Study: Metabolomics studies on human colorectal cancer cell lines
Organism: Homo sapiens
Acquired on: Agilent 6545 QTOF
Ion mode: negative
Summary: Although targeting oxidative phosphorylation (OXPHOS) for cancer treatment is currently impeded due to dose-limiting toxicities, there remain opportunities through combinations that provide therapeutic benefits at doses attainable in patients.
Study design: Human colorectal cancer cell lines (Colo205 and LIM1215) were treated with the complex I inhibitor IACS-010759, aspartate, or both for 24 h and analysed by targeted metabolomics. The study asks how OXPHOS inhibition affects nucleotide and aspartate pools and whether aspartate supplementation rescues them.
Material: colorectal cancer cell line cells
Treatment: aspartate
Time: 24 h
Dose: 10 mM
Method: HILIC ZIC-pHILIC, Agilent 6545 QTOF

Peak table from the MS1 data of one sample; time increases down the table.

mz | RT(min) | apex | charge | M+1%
200.055 | 16.67 | 2.5e3 | - | -
261.072 | 16.68 | 8.9e3 | - | -
261.091 | 16.68 | 6.0e3 | - | -
262.087 | 16.68 | 5.7e3 | - | -
197.056 | 16.68 | 5.4e3 | - | -
310.077 | 16.68 | 4.4e3 | - | -
197.073 | 16.68 | 3.0e3 | - | -
260.107 | 16.69 | 5.9e3 | - | -
174.958 | 16.69 | 2.8e3 | - | -
796.222 | 16.70 | 6.9e3 | 1 | 39
243.061 | 16.70 | 5.4e3 | - | -
1125.285 | 16.70 | 2.8e3 | 1 | 48
818.204 | 16.71 | 6.1e3 | 1 | 40
128.021 | 16.71 | 3.9e3 | - | -
111.001 | 16.71 | 3.3e3 | - | -
167.041 | 16.72 | 6.1e3 | - | -
310.123 | 16.72 | 3.5e3 | - | -
862.168 | 16.72 | 2.9e3 | - | -
206.012 | 16.73 | 6.0e3 | - | -
511.147 | 16.73 | 4.7e3 | - | -
204.053 | 16.73 | 4.1e3 | - | -
206.029 | 16.73 | 3.1e3 | - | -
444.994 | 16.73 | 2.7e3 | - | -
162.039 | 16.74 | 1.2e4 | - | -
468.127 | 16.74 | 5.4e3 | - | -
130.076 | 16.74 | 3.5e3 | - | -
533.104 | 16.74 | 3.4e3 | 1 | 39
840.186 | 16.76 | 4.1e3 | 1 | 36
265.082 | 16.77 | 1.2e4 | 1 | 18
511.123 | 16.77 | 8.2e3 | 1 | 24
130.062 | 16.77 | 7.0e3 | - | -
694.187 | 16.77 | 4.3e3 | 1 | 28
295.092 | 16.77 | 3.6e3 | - | -
1001.269 | 16.77 | 2.6e3 | - | -
326.036 | 16.78 | 5.2e3 | - | -
189.032 | 16.78 | 4.5e3 | - | -
313.127 | 16.78 | 2.6e3 | - | -
110.985 | 16.78 | 2.5e3 | - | -
489.141 | 16.80 | 8.7e3 | - | -
179.072 | 16.80 | 7.7e3 | - | -
265.101 | 16.81 | 5.7e3 | 1 | 19
233.038 | 16.81 | 2.9e3 | - | -
189.036 | 16.82 | 3.5e3 | - | -
175.024 | 16.82 | 3.5e3 | - | -
235.004 | 16.82 | 2.5e3 | - | -
326.050 | 16.83 | 2.9e3 | - | -
449.105 | 16.83 | 2.9e3 | - | -
147.029 | 16.85 | 6.2e3 | - | -
548.188 | 16.85 | 4.0e3 | - | -
136.960 | 16.85 | 2.6e3 | - | -
444.995 | 16.85 | 2.5e3 | - | -
231.004 | 16.86 | 3.4e3 | - | -
118.952 | 16.86 | 3.4e3 | - | -
60.994 | 16.87 | 8.4e3 | - | -
61.004 | 16.87 | 4.6e3 | - | -
180.952 | 16.87 | 4.5e3 | - | -
714.219 | 16.87 | 2.8e3 | - | -
123.993 | 16.88 | 1.1e4 | - | -
122.998 | 16.88 | 1.1e4 | - | -
260.038 | 16.88 | 2.5e3 | - | -
174.949 | 16.89 | 7.0e3 | - | -
280.035 | 16.89 | 6.5e3 | - | -
174.963 | 16.89 | 4.2e3 | - | -
1006.999 | 16.89 | 2.6e3 | - | -
152.012 | 16.90 | 8.2e3 | - | -
167.051 | 16.90 | 7.7e3 | - | -
152.027 | 16.90 | 4.1e3 | - | -
427.123 | 16.90 | 2.6e3 | - | -
534.157 | 16.91 | 4.2e3 | - | -
695.241 | 16.92 | 3.4e3 | - | -
494.993 | 16.92 | 2.9e3 | - | -
351.115 | 16.94 | 3.6e3 | - | -
531.156 | 16.94 | 2.8e3 | - | -
351.093 | 16.95 | 6.7e3 | - | -
703.192 | 16.95 | 4.0e3 | - | -
864.275 | 16.96 | 4.8e3 | 1 | 30
394.997 | 16.96 | 3.0e3 | - | -
191.072 | 16.97 | 3.7e3 | - | -
177.056 | 16.98 | 1.1e4 | - | -
329.112 | 16.98 | 1.0e4 | 1 | 15
681.211 | 16.98 | 8.6e3 | 1 | 26
659.228 | 16.98 | 3.4e3 | - | -
542.108 | 16.98 | 2.4e3 | - | -
850.244 | 16.99 | 5.4e3 | 1 | 33
1033.308 | 16.99 | 2.9e3 | 1 | 56
148.065 | 17.00 | 1.2e4 | - | -
520.129 | 17.00 | 7.8e3 | - | -
129.019 | 17.00 | 6.1e3 | - | -
131.035 | 17.00 | 2.4e3 | - | -
191.055 | 17.01 | 7.1e3 | - | -
103.072 | 17.03 | 9.2e3 | - | -
293.118 | 17.03 | 8.5e3 | 1 | 17
498.145 | 17.03 | 5.3e3 | 1 | 24
100.053 | 17.03 | 3.2e3 | - | -
498.171 | 17.03 | 2.9e3 | - | -
193.035 | 17.03 | 2.9e3 | - | -
494.992 | 17.03 | 2.6e3 | - | -
330.999 | 17.03 | 2.6e3 | - | -
1041.260 | 17.03 | 2.5e3 | - | -
858.195 | 17.03 | 2.5e3 | - | -
300.068 | 17.04 | 6.4e3 | - | -
667.177 | 17.04 | 4.4e3 | - | -
418.098 | 17.04 | 3.8e3 | - | -
872.227 | 17.04 | 3.8e3 | 1 | 38
667.182 | 17.05 | 5.0e3 | - | -
328.126 | 17.05 | 3.3e3 | - | -
689.163 | 17.06 | 7.1e3 | 1 | 27
1067.044 | 17.06 | 7.0e3 | - | -
562.898 | 17.07 | 6.2e3 | - | -
145.014 | 17.07 | 3.8e3 | - | -
711.144 | 17.07 | 3.6e3 | 1 | 42
80.966 | 17.07 | 2.4e3 | - | -
100.040 | 17.08 | 5.0e3 | - | -
517.065 | 17.08 | 2.7e3 | - | -
326.050 | 17.08 | 2.5e3 | - | -
337.082 | 17.09 | 8.5e3 | 1 | 17
85.041 | 17.09 | 5.0e3 | - | -
338.064 | 17.09 | 2.9e3 | - | -
880.178 | 17.09 | 2.6e3 | 1 | 48
168.043 | 17.11 | 1.1e4 | - | -
85.030 | 17.12 | 9.8e3 | - | -
292.114 | 17.12 | 7.0e3 | - | -
359.065 | 17.12 | 6.5e3 | - | -
506.094 | 17.12 | 4.0e3 | - | -
292.134 | 17.12 | 3.8e3 | - | -
145.029 | 17.12 | 2.9e3 | - | -
697.111 | 17.12 | 2.7e3 | - | -
719.096 | 17.12 | 2.6e3 | - | -
334.093 | 17.12 | 2.4e3 | - | -
528.081 | 17.13 | 6.3e3 | - | -
175.044 | 17.13 | 5.3e3 | - | -
617.044 | 17.13 | 4.7e3 | - | -
550.060 | 17.13 | 3.1e3 | - | -
558.062 | 17.13 | 2.7e3 | - | -
369.109 | 17.14 | 2.6e3 | - | -
320.010 | 17.14 | 2.6e3 | - | -
314.115 | 17.15 | 8.5e3 | - | -
617.035 | 17.15 | 5.1e3 | 1 | 26
336.099 | 17.15 | 3.7e3 | - | -
639.017 | 17.15 | 3.3e3 | - | -
130.051 | 17.16 | 8.5e3 | - | -
595.055 | 17.16 | 4.8e3 | 1 | 24
108.013 | 17.17 | 4.2e3 | - | -
484.064 | 17.17 | 3.3e3 | - | -
527.096 | 17.17 | 3.2e3 | - | -
360.044 | 17.17 | 2.6e3 | - | -
504.128 | 17.17 | 2.6e3 | - | -
506.039 | 17.17 | 2.5e3 | - | -
336.078 | 17.18 | 7.8e3 | - | -
293.042 | 17.18 | 6.7e3 | - | -
315.023 | 17.18 | 4.6e3 | - | -
361.007 | 17.20 | 7.6e3 | 1 | 22
109.041 | 17.20 | 5.3e3 | - | -
109.054 | 17.20 | 2.9e3 | - | -
84.046 | 17.20 | 2.9e3 | - | -
293.061 | 17.21 | 4.1e3 | - | -
286.059 | 17.21 | 2.4e3 | - | -
101.084 | 17.22 | 3.8e3 | - | -
335.094 | 17.22 | 2.9e3 | - | -
483.076 | 17.22 | 2.9e3 | - | -
313.112 | 17.23 | 6.0e3 | - | -
301.064 | 17.23 | 5.2e3 | - | -
271.059 | 17.23 | 3.1e3 | - | -
319.026 | 17.23 | 2.8e3 | - | -
101.072 | 17.24 | 7.6e3 | - | -
448.027 | 17.24 | 3.3e3 | - | -
167.059 | 17.25 | 6.4e3 | - | -
448.002 | 17.25 | 6.4e3 | - | -
292.078 | 17.25 | 3.7e3 | - | -
616.059 | 17.25 | 3.5e3 | - | -
301.084 | 17.25 | 3.4e3 | - | -
345.026 | 17.25 | 2.7e3 | - | -
207.036 | 17.25 | 2.6e3 | - | -
126.017 | 17.26 | 8.4e3 | - | -
292.057 | 17.26 | 6.9e3 | - | -
270.076 | 17.26 | 4.7e3 | - | -
279.081 | 17.26 | 2.5e3 | - | -
143.045 | 17.26 | 2.4e3 | - | -
319.048 | 17.26 | 2.4e3 | - | -
300.076 | 17.29 | 6.5e3 | - | -
271.004 | 17.30 | 8.0e3 | - | -
161.060 | 17.30 | 6.4e3 | - | -
312.114 | 17.30 | 4.5e3 | - | -
573.016 | 17.30 | 3.9e3 | - | -
278.098 | 17.30 | 2.7e3 | - | -
312.092 | 17.31 | 8.0e3 | - | -
594.994 | 17.31 | 4.0e3 | - | -
322.062 | 17.31 | 2.4e3 | - | -
281.002 | 17.32 | 3.4e3 | - | -
433.071 | 17.32 | 2.4e3 | - | -
1045.005 | 17.33 | 8.7e3 | - | -
205.071 | 17.33 | 8.7e3 | - | -
205.088 | 17.33 | 5.1e3 | - | -
271.023 | 17.33 | 4.5e3 | - | -
339.924 | 17.33 | 4.4e3 | - | -
326.051 | 17.33 | 2.9e3 | - | -
81.954 | 17.33 | 2.9e3 | - | -
469.059 | 17.33 | 2.5e3 | - | -
279.045 | 17.34 | 6.5e3 | - | -
428.025 | 17.34 | 4.0e3 | - | -
156.045 | 17.34 | 3.6e3 | - | -
581.044 | 17.34 | 2.7e3 | - | -
131.048 | 17.34 | 2.5e3 | - | -
156.030 | 17.35 | 7.4e3 | - | -
134.048 | 17.35 | 5.7e3 | - | -
603.021 | 17.35 | 2.7e3 | - | -
134.035 | 17.36 | 1.0e4 | - | -
444.994 | 17.36 | 2.5e3 | - | -
78.966 | 17.38 | 4.5e3 | - | -
301.007 | 17.39 | 3.4e3 | - | -
329.091 | 17.39 | 3.4e3 | - | -
257.044 | 17.39 | 2.9e3 | - | -
279.026 | 17.40 | 1.2e4 | - | -
1046.007 | 17.40 | 2.7e3 | - | -
309.050 | 17.40 | 2.4e3 | - | -
154.012 | 17.41 | 1.2e4 | - | -
114.033 | 17.41 | 1.0e4 | - | -
267.090 | 17.41 | 5.8e3 | - | -
331.008 | 17.41 | 4.2e3 | - | -
116.007 | 17.41 | 3.0e3 | - | -
267.071 | 17.42 | 1.2e4 | 1 | 16
342.024 | 17.42 | 3.8e3 | - | -
235.007 | 17.42 | 2.8e3 | - | -
487.099 | 17.43 | 6.6e3 | 1 | 20
265.067 | 17.43 | 6.4e3 | - | -
487.123 | 17.43 | 3.5e3 | - | -
900.063 | 17.43 | 3.4e3 | - | -
776.052 | 17.43 | 3.3e3 | - | -
309.030 | 17.43 | 3.2e3 | - | -
436.084 | 17.43 | 3.1e3 | - | -
288.974 | 17.43 | 3.1e3 | - | -
922.043 | 17.43 | 3.1e3 | 1 | 37
1053.028 | 17.44 | 6.7e3 | - | -
154.027 | 17.44 | 6.3e3 | - | -
265.086 | 17.44 | 3.4e3 | - | -
456.025 | 17.44 | 3.2e3 | - | -
434.044 | 17.44 | 2.7e3 | - | -
544.990 | 17.44 | 2.6e3 | - | -
287.068 | 17.45 | 9.7e3 | - | -
634.075 | 17.45 | 2.4e3 | - | -
435.082 | 17.47 | 1.2e4 | - | -
435.104 | 17.47 | 6.0e3 | 1 | 26
305.994 | 17.47 | 4.3e3 | - | -
324.052 | 17.47 | 3.5e3 | - | -
775.050 | 17.48 | 1.0e4 | - | -
753.068 | 17.48 | 1.0e4 | 1 | 28
252.014 | 17.48 | 5.3e3 | - | -
401.004 | 17.48 | 4.4e3 | - | -
952.059 | 17.48 | 2.9e3 | - | -
87.009 | 17.48 | 2.7e3 | - | -
313.064 | 17.48 | 2.5e3 | - | -
302.533 | 17.49 | 5.9e3 | - | -
78.959 | 17.49 | 4.3e3 | - | -
344.042 | 17.49 | 2.6e3 | - | -
306.015 | 17.49 | 2.5e3 | - | -
224.041 | 17.50 | 1.2e4 | - | -
120.053 | 17.50 | 4.2e3 | - | -
111.019 | 17.50 | 3.8e3 | - | -
631.072 | 17.50 | 3.0e3 | - | -
952.049 | 17.50 | 2.7e3 | - | -
313.043 | 17.51 | 4.8e3 | - | -
930.069 | 17.51 | 3.8e3 | - | -
783.073 | 17.52 | 6.9e3 | 1 | 30
711.049 | 17.52 | 5.7e3 | - | -
633.070 | 17.52 | 2.8e3 | - | -
345.001 | 17.52 | 2.7e3 | - | -
563.068 | 17.53 | 3.2e3 | - | -
112.040 | 17.53 | 3.2e3 | - | -
494.047 | 17.53 | 2.9e3 | - | -
709.048 | 17.54 | 5.0e3 | - | -
614.140 | 17.54 | 4.6e3 | - | -
614.059 | 17.54 | 3.3e3 | - | -
709.077 | 17.54 | 3.0e3 | - | -
805.054 | 17.56 | 5.7e3 | - | -
302.553 | 17.56 | 3.2e3 | - | -
243.097 | 17.57 | 3.1e3 | - | -
194.005 | 17.57 | 2.8e3 | - | -
494.991 | 17.57 | 2.7e3 | - | -
632.070 | 17.59 | 9.8e3 | - | -
281.002 | 17.59 | 3.8e3 | - | -
797.029 | 17.59 | 3.0e3 | 1 | 36
827.037 | 17.59 | 2.9e3 | - | -
494.044 | 17.60 | 2.8e3 | - | -
712.047 | 17.60 | 2.7e3 | - | -
322.043 | 17.60 | 2.6e3 | - | -
297.971 | 17.61 | 6.4e3 | - | -
297.993 | 17.61 | 3.5e3 | - | -
651.040 | 17.62 | 4.0e3 | - | -
113.036 | 17.62 | 3.3e3 | - | -
208.985 | 17.62 | 2.6e3 | - | -
125.023 | 17.63 | 5.2e3 | - | -
131.060 | 17.65 | 7.1e3 | - | -
375.949 | 17.65 | 5.7e3 | 1 | 21
282.038 | 17.65 | 3.2e3 | - | -
375.971 | 17.65 | 3.0e3 | - | -
321.129 | 17.67 | 3.1e3 | - | -
672.019 | 17.68 | 9.0e3 | 1 | 23
756.001 | 17.68 | 4.9e3 | 1 | 26
777.982 | 17.68 | 2.8e3 | - | -
444.995 | 17.69 | 2.8e3 | - | -
140.012 | 17.73 | 3.3e3 | - | -
236.030 | 17.74 | 3.4e3 | - | -
129.019 | 17.75 | 6.9e3 | - | -
234.925 | 17.75 | 3.8e3 | - | -
129.033 | 17.75 | 3.5e3 | - | -
215.052 | 17.76 | 4.7e3 | - | -
215.069 | 17.76 | 2.7e3 | - | -
147.044 | 17.77 | 1.2e4 | 1 | 12
99.009 | 17.77 | 4.1e3 | - | -
469.943 | 17.77 | 2.5e3 | - | -
233.942 | 17.80 | 3.0e3 | - | -
127.026 | 17.80 | 2.6e3 | - | -
234.940 | 17.80 | 2.5e3 | - | -
61.003 | 17.82 | 5.5e3 | - | -
118.051 | 17.83 | 4.3e3 | - | -
73.030 | 17.83 | 3.0e3 | - | -
292.912 | 17.83 | 2.8e3 | - | -
294.903 | 17.85 | 1.2e4 | - | -
60.993 | 17.85 | 8.4e3 | - | -
334.896 | 17.86 | 9.4e3 | - | -
228.950 | 17.86 | 6.4e3 | - | -
307.112 | 17.86 | 2.7e3 | - | -
234.924 | 17.88 | 4.0e3 | - | -
139.015 | 17.88 | 2.5e3 | - | -
440.861 | 17.89 | 5.5e3 | - | -
440.884 | 17.89 | 3.2e3 | - | -
188.955 | 17.92 | 6.9e3 | - | -
400.867 | 17.93 | 9.5e3 | - | -
400.890 | 17.93 | 4.6e3 | - | -
334.125 | 17.93 | 4.3e3 | - | -
506.831 | 17.93 | 3.3e3 | - | -
546.824 | 17.93 | 2.7e3 | - | -
166.070 | 17.94 | 2.5e3 | - | -
156.946 | 17.95 | 6.0e3 | - | -
294.923 | 17.95 | 5.8e3 | - | -
156.960 | 17.96 | 3.2e3 | - | -
74.025 | 17.98 | 1.1e4 | - | -
74.035 | 17.98 | 6.8e3 | - | -
234.924 | 17.98 | 4.6e3 | - | -
188.035 | 17.98 | 3.3e3 | - | -
334.917 | 18.00 | 4.6e3 | - | -
126.032 | 18.00 | 2.6e3 | - | -
278.000 | 18.02 | 3.4e3 | - | -
189.012 | 18.03 | 3.8e3 | - | -
189.031 | 18.04 | 4.1e3 | - | -
231.078 | 18.04 | 2.8e3 | - | -
188.017 | 18.04 | 2.7e3 | - | -
181.008 | 18.04 | 2.7e3 | - | -
231.059 | 18.05 | 5.3e3 | - | -
126.017 | 18.06 | 5.2e3 | - | -
162.960 | 18.06 | 3.4e3 | - | -
122.982 | 18.10 | 1.1e4 | - | -
105.039 | 18.10 | 5.6e3 | - | -
120.053 | 18.12 | 4.5e3 | - | -
388.110 | 18.14 | 3.0e3 | - | -
322.064 | 18.15 | 4.7e3 | - | -
231.004 | 18.16 | 3.1e3 | - | -
306.098 | 18.18 | 4.7e3 | - | -
322.044 | 18.19 | 8.8e3 | - | -
325.114 | 18.20 | 7.0e3 | - | -
325.134 | 18.20 | 3.7e3 | - | -
394.998 | 18.20 | 2.9e3 | - | -
286.890 | 18.24 | 3.2e3 | - | -
352.861 | 18.25 | 3.6e3 | - | -
306.096 | 18.27 | 4.3e3 | - | -
120.053 | 18.29 | 4.4e3 | - | -
118.951 | 18.30 | 2.5e3 | - | -
259.022 | 18.31 | 1.2e4 | 1 | 14
158.944 | 18.31 | 2.8e3 | - | -
224.915 | 18.33 | 3.1e3 | - | -
101.024 | 18.34 | 8.7e3 | - | -
403.554 | 18.34 | 4.0e3 | - | -
382.573 | 18.34 | 3.0e3 | - | -
259.041 | 18.36 | 6.4e3 | - | -
494.994 | 18.36 | 3.1e3 | - | -
560.899 | 18.37 | 1.1e4 | - | -
145.014 | 18.37 | 6.9e3 | - | -
101.037 | 18.37 | 4.5e3 | - | -
145.029 | 18.37 | 3.0e3 | - | -
435.087 | 18.38 | 2.9e3 | - | -
382.550 | 18.39 | 7.3e3 | - | -
103.016 | 18.39 | 5.5e3 | - | -
403.578 | 18.39 | 2.6e3 | - | -
103.003 | 18.40 | 1.0e4 | - | -
417.095 | 18.41 | 7.8e3 | 1 | 27
238.996 | 18.41 | 2.7e3 | - | -
444.995 | 18.41 | 2.5e3 | - | -
852.107 | 18.42 | 5.4e3 | - | -
426.021 | 18.44 | 2.5e3 | - | -
506.991 | 18.45 | 6.9e3 | - | -
549.952 | 18.46 | 5.9e3 | - | -
382.571 | 18.46 | 3.1e3 | 2 | 42
430.972 | 18.46 | 2.9e3 | - | -
571.932 | 18.47 | 2.8e3 | - | -
156.947 | 18.48 | 4.5e3 | - | -
156.960 | 18.49 | 2.7e3 | - | -
100.986 | 18.55 | 2.8e3 | - | -
156.945 | 18.57 | 4.9e3 | - | -
560.900 | 18.63 | 1.1e4 | - | -
289.032 | 18.64 | 2.8e3 | - | -
